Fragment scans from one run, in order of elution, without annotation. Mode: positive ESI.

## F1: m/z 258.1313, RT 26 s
72.914; 2 / 101.950; 12 / 119.960; 9 / 137.970; 8 / 150.951; 5 / 155.068; 30 / 155.982; 3 / 156.975; 9 / 171.063; 100 / 174.986; 7 / 178.945; 4 / 179.948; 6 / 179.963; 4 / 185.019; 3 / 197.975; 37 / 199.059; 3 / 215.985; 7 / 216.979; 3 / 223.982; 3 / 258.131; 54

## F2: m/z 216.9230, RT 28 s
61.011; 13 / 80.948; 32 / 90.977; 9 / 97.008; 3 / 139.000; 8 / 154.978; 3 / 156.975; 44 / 157.011; 100 / 172.989; 4 / 174.985; 40 / 180.027; 2 / 199.003; 3

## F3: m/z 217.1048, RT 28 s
61.011; 10 / 80.948; 8 / 90.977; 2 / 139.000; 5 / 154.978; 2 / 156.975; 20 / 157.011; 69 / 172.988; 1 / 174.985; 20 / 180.027; 2 / 217.105; 100

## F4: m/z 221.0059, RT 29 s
61.011; 4 / 79.021; 2 / 90.977; 7 / 101.003; 6 / 145.979; 2 / 159.007; 14 / 161.002; 100 / 184.019; 2 / 202.995; 2 / 205.982; 20 / 221.006; 91

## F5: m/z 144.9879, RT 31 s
61.011; 8 / 62.019; 100 / 63.998; 5 / 70.958; 2 / 71.930; 3 / 72.937; 4 / 79.021; 62 / 90.948; 7 / 105.981; 4 / 108.016; 3 / 108.958; 3 / 114.986; 56 / 116.909; 6 / 123.991; 41 / 134.920; 43 / 137.943; 3

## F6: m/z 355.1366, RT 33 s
53.044; 2 / 58.077; 2 / 63.980; 2 / 64.935; 2 / 173.983; 2 / 216.903; 3 / 216.950; 11 / 234.960; 10 / 294.957; 10 / 355.136; 100

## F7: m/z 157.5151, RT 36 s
76.998; 3 / 79.021; 9 / 86.004; 7 / 95.009; 3 / 97.995; 4 / 107.000; 50 / 116.005; 100 / 125.011; 8 / 146.007; 2

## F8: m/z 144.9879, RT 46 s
61.011; 7 / 62.019; 100 / 63.998; 4 / 70.958; 3 / 71.929; 3 / 72.937; 4 / 79.021; 61 / 89.039; 2 / 90.948; 7 / 105.981; 4 / 114.986; 52 / 116.909; 6 / 121.966; 4 / 122.019; 4 / 123.991; 43 / 134.920; 41 / 135.928; 2

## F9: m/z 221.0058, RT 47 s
61.011; 5 / 63.007; 2 / 79.021; 2 / 90.977; 3 / 159.007; 18 / 160.952; 4 / 161.002; 100 / 175.074; 2 / 184.019; 2 / 191.097; 4 / 203.108; 2 / 205.982; 17 / 221.006; 88

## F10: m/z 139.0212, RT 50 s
56.965; 3 / 61.011; 5 / 76.998; 6 / 79.021; 3 / 86.004; 23 / 87.001; 2 / 88.000; 7 / 95.009; 8 / 95.049; 16 / 97.007; 3 / 97.994; 5 / 107.000; 45 / 108.996; 7 / 109.015; 3 / 116.005; 100 / 117.003; 2 / 118.002; 11 / 120.002; 5 / 121.028; 7 / 125.010; 8

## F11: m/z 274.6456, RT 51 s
136.052; 3 / 136.075; 2 / 138.068; 3 / 145.064; 2 / 147.044; 5 / 148.048; 7 / 151.075; 38 / 152.078; 5 / 153.018; 8 / 154.021; 10 / 161.084; 4 / 162.091; 3 / 190.086; 39 / 191.089; 7 / 204.101; 3 / 205.110; 100 / 206.113; 19 / 251.106; 2 / 271.133; 4

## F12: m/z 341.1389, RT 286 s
85.044; 4 / 100.964; 4 / 102.007; 4 / 202.087; 5 / 227.070; 9 / 239.107; 14 / 251.108; 13 / 255.103; 5 / 267.101; 41 / 270.088; 10 / 281.118; 6 / 282.125; 100 / 283.098; 9 / 285.112; 43 / 295.099; 8 / 298.120; 24 / 310.120; 5 / 311.092; 6 / 313.107; 12 / 313.142; 9 / 341.135; 81

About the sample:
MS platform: Q Exactive
Preparation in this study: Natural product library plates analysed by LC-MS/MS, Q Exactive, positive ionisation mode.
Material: natural product library plate
Method: Q Exactive, positive mode
Data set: NIH NPAC ACONN Natural Products - Q-Exactive - Positive
Repository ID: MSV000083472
